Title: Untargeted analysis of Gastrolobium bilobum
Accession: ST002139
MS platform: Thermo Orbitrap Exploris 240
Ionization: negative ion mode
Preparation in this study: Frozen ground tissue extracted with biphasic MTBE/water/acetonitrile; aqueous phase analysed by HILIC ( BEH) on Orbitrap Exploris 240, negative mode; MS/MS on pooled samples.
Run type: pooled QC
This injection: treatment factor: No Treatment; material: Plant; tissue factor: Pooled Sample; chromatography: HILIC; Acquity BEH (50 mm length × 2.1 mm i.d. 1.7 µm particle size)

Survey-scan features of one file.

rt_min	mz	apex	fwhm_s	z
0.15	58.606	1.4e5	1	-
0.15	202.929	1.1e5	1	-
0.15	177.903	1.1e5	2	-
0.15	367.906	8.1e4	1	-
0.15	173.957	7.7e4	1	-
0.15	219.963	7.5e4	1	-
0.15	196.902	6.2e4	2	-
0.15	216.944	5.6e4	1	-
0.15	174.926	4.5e4	1	-
0.15	117.019	4.0e5	2	-
0.15	489.278	3.2e5	1	1
0.15	553.289	2.7e5	1	1
0.15	619.372	2.7e5	2	1
0.15	602.368	2.4e5	1	-
0.15	601.361	1.9e5	1	-
0.15	232.925	1.9e5	1	-
0.15	681.296	1.7e5	1	-
0.15	339.231	1.7e5	2	-
0.15	195.906	1.5e5	3	-
0.15	171.947	1.2e5	2	-
0.15	255.881	9.3e4	1	-
0.15	192.911	7.5e4	2	-
0.15	236.953	6.1e4	2	-
0.15	132.923	5.8e4	2	-
0.15	201.997	5.5e4	1	-
0.16	250.145	4.6e5	1	-
0.16	257.035	4.4e5	1	-
0.16	115.921	4.3e5	4	-
0.16	220.147	3.9e5	1	-
0.16	273.891	3.2e5	2	-
0.16	545.299	2.7e5	1	-
0.16	489.396	2.7e5	1	-
0.16	599.382	1.6e5	1	-
0.16	318.980	8.6e4	8	-
0.16	223.909	8.0e4	2	-
0.16	88.004	7.6e4	3	-
0.16	274.891	6.7e4	2	-
0.16	479.374	6.6e4	1	-
0.16	187.061	5.7e4	2	-
0.16	495.369	3.1e5	1	-
0.16	195.139	3.0e5	1	-
0.16	346.177	2.9e5	1	-
0.16	556.458	2.7e5	1	-
0.16	540.271	2.6e5	1	-
0.16	197.009	1.7e5	1	-
0.16	148.054	1.7e5	1	-
0.16	537.294	1.7e5	1	-
0.16	216.088	1.4e5	1	-
0.16	338.161	1.3e5	1	-
0.16	547.316	1.3e5	1	-
0.16	412.192	1.2e5	1	-
0.16	158.976	1.2e5	2	-
0.16	148.050	1.1e5	1	-
0.16	511.328	8.9e4	1	-
0.16	561.293	8.6e4	1	-
0.16	62.985	8.4e4	2	-
0.16	294.135	7.7e4	1	-
0.16	157.931	7.4e4	4	-
0.16	565.346	5.3e4	2	-
0.16	115.004	5.3e4	2	-
0.17	383.190	5.1e5	1	1
0.17	311.169	4.8e5	2	1
0.17	580.339	4.5e5	1	1
0.17	325.184	4.2e5	1	-
0.17	395.244	3.7e5	2	-
0.17	133.014	3.6e5	2	-
0.17	99.926	3.0e5	3	-
0.17	297.153	2.9e5	1	1
0.17	227.057	2.8e5	2	-
0.17	596.334	2.4e5	2	1
0.17	80.975	2.2e5	2	-
0.17	277.184	2.0e5	1	-
0.17	80.917	1.8e5	1	-
0.17	572.453	1.7e5	1	-
0.17	308.150	1.7e5	1	-
0.17	477.254	1.7e5	1	-
0.17	393.197	1.6e5	1	-
0.17	439.307	1.5e5	1	-
0.17	128.929	1.4e5	3	-
0.17	63.993	1.3e5	2	-
0.17	114.934	1.2e5	2	-
0.17	211.134	1.2e5	1	-
0.17	291.199	1.1e5	2	-
0.17	353.201	1.0e5	1	-
0.17	371.153	9.7e4	2	-
0.17	305.216	7.9e4	2	-
0.17	82.972	7.6e4	2	-
0.17	118.927	5.4e4	3	-
0.17	135.012	5.0e4	1	-
0.17	390.870	4.8e4	6	-
0.17	395.292	5.5e5	1	1
0.17	433.284	5.1e5	1	-
0.17	277.145	4.7e5	1	-
0.17	355.158	4.5e5	1	1
0.17	398.328	4.2e5	1	-
0.17	102.932	4.0e5	3	-
0.17	538.985	4.0e5	1	-
0.17	683.262	3.6e5	1	-
0.17	685.261	3.3e5	1	-
0.17	564.006	2.8e5	1	3
0.17	117.929	2.5e5	2	-
0.17	281.140	2.3e5	1	-
0.17	534.990	2.1e5	1	-
0.17	355.176	1.9e5	1	-
0.17	562.008	1.5e5	1	-
0.17	397.206	1.4e5	1	-
0.17	457.263	1.3e5	1	-
0.17	269.212	1.3e5	1	-
0.17	271.082	1.3e5	1	-
0.17	165.019	1.2e5	3	-
0.17	280.156	1.2e5	1	-
0.17	566.005	1.1e5	1	-
0.17	136.863	1.1e5	2	-
0.17	303.160	1.1e5	1	-
0.17	364.286	1.1e5	1	-
0.17	272.187	1.0e5	1	-
0.17	341.234	8.7e4	2	-
0.17	317.212	7.5e4	2	-
0.17	177.096	7.3e4	1	-
0.17	194.082	7.1e4	1	-
0.17	235.926	7.0e4	2	-
0.17	275.165	6.3e4	2	-
0.17	225.150	6.2e4	2	-
0.18	385.296	3.1e5	1	-
0.18	406.290	3.0e5	1	-
0.18	238.072	2.7e5	1	-
0.18	325.166	2.5e5	1	-
0.18	427.282	2.4e5	1	-
0.18	353.161	2.1e5	1	-
0.18	134.865	1.9e5	2	-
0.18	297.207	1.8e5	1	-
0.18	213.880	1.6e5	1	-
0.18	413.302	1.4e5	2	-
0.18	171.066	1.4e5	2	-
0.18	233.930	1.4e5	4	-
0.18	152.035	1.3e5	1	-
0.18	341.161	1.2e5	1	-
0.18	154.999	1.2e5	1	-
0.18	459.203	9.5e4	1	-
0.18	380.281	8.8e4	1	-
0.18	453.359	7.5e4	1	-
0.18	307.155	6.6e4	2	-
0.18	187.098	6.6e4	3	-
0.18	228.161	6.2e4	2	-
0.18	160.918	5.3e4	3	-
0.18	323.150	4.4e4	3	-
0.18	191.020	5.3e5	3	1
0.18	311.223	4.9e5	2	1
0.18	295.155	4.5e5	1	-
0.18	418.273	3.3e5	1	-
0.18	311.150	2.9e5	1	-
0.18	132.868	2.3e5	3	-
0.18	229.937	2.2e5	5	-
0.18	165.031	2.0e5	1	-
0.18	283.192	1.9e5	1	-
0.18	293.212	1.9e5	1	-
0.18	385.235	1.6e5	1	-
0.18	436.284	1.3e5	2	-
0.18	341.178	1.1e5	1	-
0.18	281.176	1.1e5	1	-
0.18	188.942	9.3e4	3	-
0.18	197.020	8.8e4	1	-
0.18	297.171	8.2e4	2	-
0.18	170.833	7.6e4	2	-
0.18	475.303	5.6e4	2	-
0.18	371.244	5.1e4	1	-
0.19	430.227	5.3e5	1	-
0.19	232.931	4.7e5	5	1
0.19	501.269	4.3e5	1	-
0.19	309.207	4.2e5	1	-
0.19	186.920	3.6e5	1	-
0.19	307.195	3.5e5	2	-
0.19	209.155	3.2e5	2	-
0.19	240.161	3.2e5	1	-
0.19	403.208	3.2e5	1	-
0.19	309.172	3.1e5	2	1
0.19	271.228	3.1e5	1	-
0.19	121.030	2.7e5	1	-
0.19	321.210	2.7e5	1	-
0.19	418.220	2.4e5	1	-
0.19	299.150	2.1e5	1	-
0.19	241.145	1.7e5	3	-
0.19	325.202	1.7e5	2	-
0.19	255.160	1.6e5	1	-
0.19	167.837	1.5e5	2	-
0.19	427.343	1.1e5	1	-
0.19	422.304	1.1e5	2	-
0.19	401.230	1.0e5	1	-
0.19	257.212	7.6e4	1	-
0.19	444.297	5.3e4	2	-
0.19	165.056	4.5e5	1	-
0.19	447.307	4.2e5	2	1
0.19	416.338	4.2e5	1	-
0.19	274.177	4.1e5	1	-
0.19	446.312	3.1e5	2	-
0.19	281.046	2.9e5	1	-
0.19	337.205	2.7e5	1	-
0.19	449.324	2.7e5	1	-
0.19	200.104	2.6e5	1	-
0.19	432.334	2.3e5	1	-
0.19	315.051	2.0e5	1	-
0.19	449.279	1.9e5	1	-
0.19	351.221	1.9e5	1	-
0.19	305.176	1.7e5	1	-
0.19	420.289	1.7e5	2	1
0.19	199.061	1.3e5	1	-
0.19	229.181	1.3e5	2	-
0.19	353.070	1.1e5	1	-
0.19	212.979	1.0e5	3	-
0.19	492.293	9.2e4	1	-
0.19	434.215	8.8e4	3	-
0.19	285.117	7.6e4	2	-
0.19	254.140	6.9e4	2	-
0.19	327.254	5.6e4	1	-
0.19	181.087	4.9e4	2	-
0.19	249.150	5.5e5	1	-
0.19	291.160	4.9e5	1	-
0.19	219.099	3.6e5	1	-
0.19	463.303	3.5e5	2	1
0.19	183.005	3.4e5	1	-
0.19	279.164	3.1e5	1	-
0.19	532.361	1.7e5	1	-
0.19	407.253	1.4e5	1	-
0.19	271.028	1.3e5	1	-
0.19	171.832	1.0e5	2	-
0.19	221.903	1.0e5	3	-
0.19	323.189	1.0e5	1	-
0.19	155.874	8.0e4	2	-
0.20	439.191	3.1e5	1	1
0.20	227.129	2.9e5	2	-
0.20	158.925	2.8e5	1	-
0.20	313.239	2.7e5	2	1
0.20	377.070	2.6e5	1	-
0.20	157.901	2.2e5	1	-
0.20	57.976	2.1e5	1	-
0.20	263.165	1.8e5	2	-
0.20	466.172	1.7e5	1	-
0.20	331.187	1.6e5	1	-
0.20	395.245	1.3e5	1	-
0.20	302.198	9.5e4	1	-
0.20	381.229	8.9e4	3	-
0.20	327.054	6.8e4	1	-
0.20	458.240	6.8e4	2	-
0.20	479.298	5.6e4	1	-
0.20	333.168	4.6e4	1	-
0.20	299.223	4.1e5	1	1
0.20	299.186	4.1e5	1	-
0.20	211.061	2.3e5	1	-
0.20	502.090	1.9e5	1	-
0.20	225.113	1.6e5	2	-
0.20	98.025	1.5e5	1	-
0.20	500.093	1.5e5	1	-
0.20	475.072	1.5e5	1	-
0.20	303.156	1.3e5	1	-
0.20	282.208	8.5e4	1	-
0.20	415.326	5.9e4	1	-
0.20	259.155	4.5e4	1	-
0.20	301.129	3.5e4	2	-
0.21	495.257	2.7e5	1	-
0.21	314.013	2.6e5	1	-
0.21	216.099	2.3e5	1	-
0.21	285.244	1.1e5	1	-
0.21	215.165	8.9e4	2	-
0.21	72.993	5.6e4	1	-
0.21	435.272	4.9e4	2	-
0.21	329.233	5.0e5	2	-
0.21	267.160	3.5e5	1	-
0.21	225.017	2.8e5	1	-
0.21	187.134	2.1e5	2	-
0.21	254.176	1.9e5	2	-
0.21	201.150	1.2e5	2	-
0.21	621.346	9.7e4	1	-
0.21	420.236	9.1e4	1	-
0.21	285.171	8.7e4	2	-
0.21	200.056	7.8e4	1	-
0.21	199.134	6.7e4	1	-
0.21	429.159	6.0e4	2	-
0.21	499.328	5.6e4	1	-
0.21	223.097	5.0e4	3	-
0.22	472.249	3.3e5	1	1
0.22	250.006	2.0e5	1	-
0.22	409.253	1.8e5	1	-
0.22	199.098	1.6e5	2	-
0.22	159.066	8.2e4	1	-
0.22	159.103	4.1e5	1	-
0.22	283.061	2.3e5	1	-
0.22	327.218	2.0e5	3	-
0.22	141.092	1.9e5	1	-
0.22	404.193	1.8e5	1	-
0.22	297.135	1.7e5	1	-
0.22	285.007	1.7e5	2	-
0.22	115.015	1.4e5	2	-
0.22	212.912	7.2e4	2	-
0.22	201.906	6.9e4	2	-
0.22	124.984	6.2e4	2	-
0.22	229.901	5.8e4	3	-
0.22	231.124	4.6e4	1	-
0.22	245.140	4.1e4	1	-
0.23	256.155	3.5e5	1	-
0.23	171.103	3.0e5	2	-
0.23	185.009	2.0e5	1	-
0.23	349.210	1.9e5	1	-
0.23	329.161	1.6e5	2	-
0.23	183.066	8.0e4	4	-
0.23	235.098	5.1e4	2	-
0.23	154.015	4.9e4	1	-
0.23	136.892	4.6e5	3	-
0.23	197.808	1.1e5	3	-
0.23	132.900	7.0e4	3	-
0.23	251.128	6.1e4	2	-
0.23	253.108	5.8e4	3	-
0.23	256.041	4.2e5	1	-
0.23	342.101	2.9e5	1	-
0.23	241.107	2.7e5	2	-
0.23	99.009	1.9e5	1	-
0.23	135.895	1.7e5	3	-
0.23	273.171	1.7e5	2	-
0.23	240.161	1.3e5	1	-
0.23	270.992	1.2e5	1	-
0.23	258.096	1.2e5	1	-
0.23	305.172	1.1e5	1	-
0.23	111.009	8.3e4	1	-
0.23	213.040	6.8e4	2	-
0.23	144.992	4.9e4	3	-
0.24	406.209	4.0e5	1	-
0.24	68.996	1.4e5	2	-
0.24	227.054	1.3e5	2	-
0.24	285.134	1.0e5	2	-
0.24	279.160	7.4e4	2	-
0.24	315.181	2.3e5	1	-
0.24	301.166	1.8e5	2	-
0.24	299.149	9.1e4	1	-
0.25	308.092	5.3e5	1	-
0.25	255.087	5.1e5	1	-
0.25	113.061	5.1e5	1	-
0.25	301.091	4.5e5	1	-
0.25	137.024	4.1e5	1	-
0.25	371.171	3.5e5	2	-
0.25	179.035	3.5e5	1	-
0.25	272.075	3.0e5	1	-
0.25	257.139	2.6e5	1	-
0.25	131.071	2.2e5	1	-
0.25	213.113	2.2e5	1	-
0.25	227.129	2.2e5	1	-
0.25	145.087	2.1e5	2	-
0.25	277.184	1.9e5	2	-
0.25	241.144	1.7e5	1	-
0.25	357.192	1.3e5	1	-
0.25	271.155	1.3e5	2	-
0.25	213.077	1.0e5	2	-
0.25	283.155	7.5e4	2	-
0.25	211.134	3.5e5	1	-
0.25	169.014	3.2e5	1	-
0.25	271.082	2.7e5	1	-
0.25	199.098	2.1e5	1	-
0.25	358.078	1.4e5	1	-
0.25	200.129	1.2e5	1	-
0.25	199.061	1.2e5	2	-
0.25	87.009	1.0e5	2	-
0.25	241.071	7.1e4	3	-
0.25	344.979	6.8e4	9	-
0.25	194.989	6.0e4	3	-
0.25	57.976	4.5e4	6	-
0.26	228.994	2.4e5	9	-
0.26	389.125	1.4e5	3	-
0.26	237.077	1.2e5	2	-
0.26	255.822	6.3e4	3	-
0.26	169.051	4.5e4	1	-
0.26	231.088	4.1e4	2	-
0.26	84.951	2.0e5	1	-
0.26	197.808	1.2e5	2	-
0.26	195.811	1.0e5	4	-
0.26	249.922	9.3e4	4	-
0.27	187.861	4.1e5	1	-
0.27	189.858	3.3e5	1	-
0.27	71.014	2.8e5	1	-
0.27	241.899	1.8e5	1	-
0.27	216.877	1.3e5	1	-
0.27	245.895	1.2e5	2	-
0.27	265.912	7.2e4	1	-
0.27	162.839	6.8e4	1	-
0.27	204.932	6.5e4	3	-
0.27	455.138	5.8e4	2	-
0.27	132.868	4.3e5	2	-
0.27	199.981	2.8e5	1	-
0.27	124.984	2.6e5	2	-
0.27	243.899	2.3e5	2	-
0.27	136.863	1.4e5	1	-
0.27	184.061	1.3e5	5	-
0.27	190.928	1.2e5	3	-
0.27	155.874	7.1e4	1	-
0.27	254.016	6.2e4	2	-
0.27	257.819	6.0e4	3	-
0.27	346.114	5.8e4	1	-
0.27	304.086	4.6e4	2	-
0.27	144.992	3.7e4	3	-
0.28	169.834	5.4e5	1	-
0.28	167.837	4.4e5	1	-
0.28	134.865	3.7e5	1	-
0.28	171.831	3.0e5	1	-
